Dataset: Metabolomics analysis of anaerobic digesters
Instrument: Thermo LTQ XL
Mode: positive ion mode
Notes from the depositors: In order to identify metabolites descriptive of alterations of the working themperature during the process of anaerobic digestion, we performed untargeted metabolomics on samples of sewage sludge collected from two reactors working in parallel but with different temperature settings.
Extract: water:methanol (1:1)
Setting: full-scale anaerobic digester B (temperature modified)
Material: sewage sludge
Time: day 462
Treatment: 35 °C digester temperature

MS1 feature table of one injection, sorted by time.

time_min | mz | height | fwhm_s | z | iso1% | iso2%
2.74 | 227.175 | 2.2e4 | 37 | - | - | -
2.75 | 165.113 | 1.2e4 | 13 | - | - | -
2.78 | 60.044 | 2.8e5 | 10 | - | - | -
2.78 | 252.103 | 1.3e4 | 20 | - | - | -
2.78 | 735.993 | 8.6e3 | 23 | - | - | -
2.82 | 145.097 | 2.4e4 | 13 | - | - | -
2.82 | 330.336 | 9.1e3 | 25 | - | - | -
2.82 | 268.109 | 8.0e3 | 10 | - | - | -
2.86 | 59.060 | 2.5e5 | 16 | - | - | -
2.86 | 253.106 | 1.5e4 | 49 | - | - | -
2.88 | 64.015 | 2.8e5 | 7 | - | - | -
2.88 | 136.061 | 2.0e5 | 17 | - | - | -
2.88 | 101.071 | 8.9e3 | 6 | - | - | -
2.91 | 301.205 | 1.2e4 | 42 | - | - | -
2.94 | 81.044 | 8.6e3 | 18 | - | - | -
2.95 | 60.044 | 2.5e5 | 19 | - | - | -
2.95 | 136.061 | 2.4e5 | 5 | - | - | -
2.95 | 253.112 | 1.3e5 | 78 | - | - | -
2.95 | 252.103 | 1.6e4 | 19 | - | - | -
2.95 | 252.115 | 1.4e4 | 27 | - | - | -
2.95 | 195.122 | 1.3e4 | 29 | - | - | -
2.95 | 345.231 | 8.7e3 | 69 | - | - | -
2.97 | 59.060 | 2.0e5 | 3 | - | - | -
2.97 | 275.277 | 3.1e4 | 76 | - | - | -
2.97 | 165.113 | 1.2e4 | 18 | - | - | -
2.98 | 252.113 | 1.9e4 | 30 | - | - | -
2.98 | 114.091 | 1.6e4 | 12 | - | - | -
2.98 | 81.988 | 1.5e4 | 11 | - | - | -
2.98 | 175.001 | 8.3e3 | 10 | - | - | -
3.00 | 122.096 | 8.3e3 | 5 | - | - | -
3.02 | 79.989 | 3.1e5 | 7 | - | - | -
3.02 | 101.071 | 8.7e3 | 19 | - | - | -
3.05 | 64.015 | 2.6e5 | 12 | - | - | -
3.05 | 59.060 | 2.3e5 | 6 | - | - | -
3.05 | 254.113 | 8.4e3 | 26 | - | - | -
3.06 | 318.300 | 8.6e3 | 16 | - | - | -
3.09 | 59.060 | 2.2e5 | 14 | - | - | -
3.09 | 114.091 | 1.3e4 | 47 | - | - | -
3.09 | 377.326 | 8.1e3 | 29 | - | - | -
3.12 | 707.076 | 2.7e4 | 14 | - | - | -
3.12 | 342.044 | 2.6e4 | 13 | - | - | -
3.12 | 306.264 | 1.9e4 | 11 | - | - | -
3.12 | 714.064 | 1.4e4 | 14 | - | - | -
3.12 | 716.060 | 1.1e4 | 22 | - | - | -
3.14 | 88.063 | 1.1e4 | 17 | - | - | -
3.17 | 268.109 | 1.2e4 | 16 | - | - | -
3.17 | 526.430 | 9.7e3 | 20 | - | - | -
3.18 | 136.061 | 3.4e5 | 12 | - | - | -
3.20 | 88.075 | 1.6e5 | 5 | - | - | -
3.20 | 64.015 | 1.5e5 | 23 | - | - | -
3.20 | 468.389 | 1.1e4 | 18 | - | - | -
3.21 | 83.060 | 3.8e4 | 20 | - | - | -
3.23 | 378.321 | 8.7e3 | 52 | - | - | -
3.24 | 300.201 | 9.1e4 | 110 | - | - | -
3.24 | 130.159 | 3.4e4 | 30 | - | - | -
3.24 | 137.064 | 1.1e4 | 11 | - | - | -
3.26 | 283.175 | 3.6e4 | 78 | - | - | -
3.27 | 88.075 | 2.3e5 | 5 | - | - | -
3.29 | 148.096 | 2.2e4 | 55 | - | - | -
3.30 | 252.104 | 1.3e4 | 10 | - | - | -
3.32 | 88.075 | 2.6e5 | 4 | - | - | -
3.32 | 305.157 | 1.9e4 | 18 | - | - | -
3.34 | 81.988 | 8.8e3 | 11 | - | - | -
3.37 | 69.044 | 2.8e5 | 14 | - | - | -
3.37 | 268.108 | 2.0e4 | 7 | - | - | -
3.37 | 252.113 | 1.5e4 | 12 | - | - | -
3.38 | 270.107 | 8.8e3 | 15 | - | - | -
3.44 | 268.099 | 2.7e4 | 6 | - | - | -
3.46 | 268.090 | 8.3e3 | 20 | - | - | -
3.47 | 69.044 | 2.8e5 | 6 | - | - | -
3.47 | 60.044 | 1.8e5 | 17 | - | - | -
3.49 | 287.116 | 3.8e4 | 18 | - | - | -
3.49 | 246.206 | 9.1e3 | 12 | - | - | -
3.49 | 154.072 | 8.4e3 | 19 | - | - | -
3.51 | 79.989 | 2.2e5 | 6 | - | - | -
3.51 | 404.142 | 1.3e4 | 9 | - | - | -
3.51 | 137.022 | 1.1e4 | 21 | - | - | -
3.51 | 157.994 | 1.1e4 | 12 | - | - | -
3.51 | 96.921 | 8.4e3 | 19 | - | - | -
3.52 | 269.101 | 2.4e4 | 25 | - | - | -
3.52 | 137.040 | 1.5e4 | 19 | - | - | -
3.52 | 239.149 | 9.6e3 | 22 | - | - | -
3.54 | 252.116 | 1.2e4 | 20 | - | - | -
3.55 | 137.043 | 6.2e4 | 16 | - | - | -
3.55 | 268.109 | 2.2e4 | 7 | - | - | -
3.55 | 252.103 | 1.6e4 | 6 | - | - | -
3.55 | 252.114 | 1.5e4 | 13 | - | - | -
3.57 | 273.084 | 2.2e4 | 30 | - | - | -
3.57 | 268.096 | 1.8e4 | 21 | - | - | -
3.58 | 268.113 | 1.2e4 | 8 | - | - | -
3.58 | 300.053 | 1.1e4 | 17 | - | - | -
3.60 | 69.044 | 3.4e5 | 7 | - | - | -
3.60 | 60.044 | 2.3e5 | 6 | - | - | -
3.60 | 290.269 | 1.8e4 | 46 | - | - | -
3.61 | 79.989 | 2.7e5 | 5 | - | - | -
3.63 | 138.042 | 4.2e4 | 64 | - | - | -
3.63 | 137.040 | 2.0e4 | 18 | - | - | -
3.63 | 114.091 | 1.0e4 | 13 | - | - | -
3.64 | 69.044 | 3.3e5 | 6 | - | - | -
3.64 | 118.086 | 1.2e4 | 20 | - | - | -
3.66 | 81.988 | 1.3e4 | 18 | - | - | -
3.68 | 231.170 | 1.0e4 | 44 | - | - | -
3.68 | 270.108 | 1.0e4 | 14 | - | - | -
3.69 | 159.043 | 7.8e4 | 65 | - | - | -
3.69 | 111.066 | 9.4e3 | 20 | - | - | -
3.71 | 60.044 | 2.0e5 | 5 | - | - | -
3.72 | 311.146 | 8.9e3 | 16 | - | - | -
3.75 | 224.114 | 2.6e4 | 36 | - | - | -
3.75 | 137.041 | 2.5e4 | 16 | - | - | -
3.75 | 137.058 | 1.3e4 | 6 | - | - | -
3.77 | 272.100 | 4.4e4 | 42 | - | - | -
3.78 | 79.989 | 2.9e5 | 7 | - | - | -
3.80 | 59.060 | 1.2e5 | 16 | - | - | -
3.81 | 60.044 | 2.2e5 | 10 | - | - | -
3.81 | 70.048 | 9.1e3 | 19 | - | - | -
3.81 | 345.231 | 8.9e3 | 20 | - | - | -
3.85 | 175.001 | 2.3e4 | 32 | - | - | -
3.88 | 137.043 | 4.7e4 | 11 | - | - | -
3.91 | 140.081 | 1.3e4 | 27 | - | - | -
3.94 | 163.017 | 2.8e4 | 36 | - | - | -
3.94 | 136.060 | 1.4e4 | 9 | - | - | -
3.94 | 137.022 | 8.9e3 | 12 | - | - | -
3.95 | 79.989 | 2.8e5 | 4 | - | - | -
3.97 | 142.016 | 4.1e4 | 116 | - | - | -
3.97 | 327.201 | 1.2e4 | 29 | - | - | -
3.99 | 69.044 | 3.2e5 | 7 | - | - | -
3.99 | 79.989 | 3.0e5 | 6 | - | - | -
3.99 | 137.043 | 6.7e4 | 7 | - | - | -
3.99 | 137.065 | 3.5e4 | 17 | - | - | -
3.99 | 203.139 | 2.2e4 | 40 | - | - | -
3.99 | 137.058 | 1.3e4 | 8 | - | - | -
3.99 | 199.038 | 9.6e3 | 64 | - | - | -
4.00 | 259.107 | 1.2e4 | 20 | - | - | -
4.00 | 340.161 | 1.2e4 | 34 | - | - | -
4.02 | 136.064 | 1.6e4 | 4 | - | - | -
4.02 | 124.086 | 1.2e4 | 54 | - | - | -
4.02 | 191.102 | 1.0e4 | 21 | - | - | -
4.03 | 225.054 | 5.6e4 | 135 | - | - | -
4.03 | 137.068 | 1.1e4 | 24 | - | - | -
4.05 | 69.044 | 2.8e5 | 7 | - | - | -
4.06 | 79.989 | 3.1e5 | 7 | - | - | -
4.06 | 59.060 | 1.3e5 | 6 | - | - | -
4.06 | 275.075 | 9.0e3 | 31 | - | - | -
4.08 | 291.049 | 3.9e4 | 65 | - | - | -
4.08 | 118.086 | 1.1e4 | 23 | - | - | -
4.08 | 99.055 | 8.1e3 | 10 | - | - | -
4.09 | 79.989 | 2.4e5 | 5 | - | - | -
4.11 | 505.178 | 1.2e4 | 37 | - | - | -
4.11 | 268.098 | 8.8e3 | 7 | - | - | -
4.16 | 221.113 | 1.2e4 | 33 | - | - | -
4.19 | 137.058 | 1.3e4 | 10 | - | - | -
4.19 | 137.022 | 1.0e4 | 17 | - | - | -
4.19 | 326.047 | 8.9e3 | 16 | - | - | -
4.20 | 111.066 | 1.6e4 | 34 | - | - | -
4.20 | 96.921 | 9.1e3 | 21 | - | - | -
4.22 | 69.044 | 2.7e5 | 13 | - | - | -
4.22 | 64.015 | 2.2e5 | 10 | - | - | -
4.23 | 378.148 | 9.8e3 | 25 | - | - | -
4.26 | 60.044 | 2.5e5 | 19 | - | - | -
4.26 | 253.093 | 2.3e5 | 55 | 1 | 8 | -
4.26 | 287.117 | 4.7e4 | 46 | - | - | -
4.26 | 269.081 | 9.9e3 | 12 | - | - | -
4.30 | 388.147 | 2.4e4 | 59 | - | - | -
4.31 | 79.989 | 2.9e5 | 3 | - | - | -
4.31 | 268.098 | 9.2e3 | 24 | - | - | -
4.33 | 81.988 | 1.6e4 | 45 | - | - | -
4.34 | 137.058 | 1.6e4 | 13 | - | - | -
4.36 | 377.145 | 4.1e4 | 61 | - | - | -
4.36 | 521.173 | 1.3e4 | 21 | - | - | -
4.36 | 137.059 | 1.1e4 | 7 | - | - | -
4.37 | 79.989 | 3.2e5 | 11 | - | - | -
4.37 | 189.123 | 1.5e4 | 16 | - | - | -
4.37 | 113.071 | 1.1e4 | 21 | - | - | -
4.42 | 137.065 | 3.5e4 | 9 | - | - | -
4.44 | 164.037 | 1.0e4 | 37 | - | - | -
4.45 | 69.044 | 2.6e5 | 9 | - | - | -
4.47 | 60.044 | 2.3e5 | 9 | - | - | -
4.47 | 64.015 | 2.1e5 | 7 | - | - | -
4.47 | 151.096 | 1.5e4 | 92 | - | - | -
4.47 | 137.058 | 1.2e4 | 11 | - | - | -
4.47 | 112.050 | 8.5e3 | 10 | - | - | -
4.48 | 79.989 | 3.2e5 | 6 | - | - | -
4.48 | 269.081 | 1.4e4 | 4 | - | - | -
4.51 | 268.099 | 8.3e3 | 11 | - | - | -
4.53 | 344.228 | 5.8e4 | 78 | - | - | -
4.53 | 295.226 | 1.0e4 | 27 | - | - | -
4.55 | 244.191 | 1.8e5 | 5 | 1 | 8 | -
4.55 | 59.060 | 1.4e5 | 25 | - | - | -
4.55 | 226.180 | 4.8e4 | 5 | - | - | -
4.55 | 311.222 | 1.4e4 | 5 | - | - | -
4.55 | 112.895 | 8.8e3 | 34 | - | - | -
4.56 | 114.091 | 1.4e4 | 54 | - | - | -
4.56 | 404.142 | 1.3e4 | 42 | - | - | -
4.58 | 60.044 | 2.6e5 | 7 | - | - | -
4.61 | 69.044 | 2.5e5 | 5 | - | - | -
4.62 | 64.015 | 2.8e5 | 7 | - | - | -
4.62 | 327.201 | 9.0e3 | 21 | - | - | -
4.64 | 159.043 | 6.8e4 | 9 | - | - | -
4.64 | 230.175 | 1.1e4 | 13 | - | - | -
4.64 | 207.043 | 8.1e3 | 14 | - | - | -
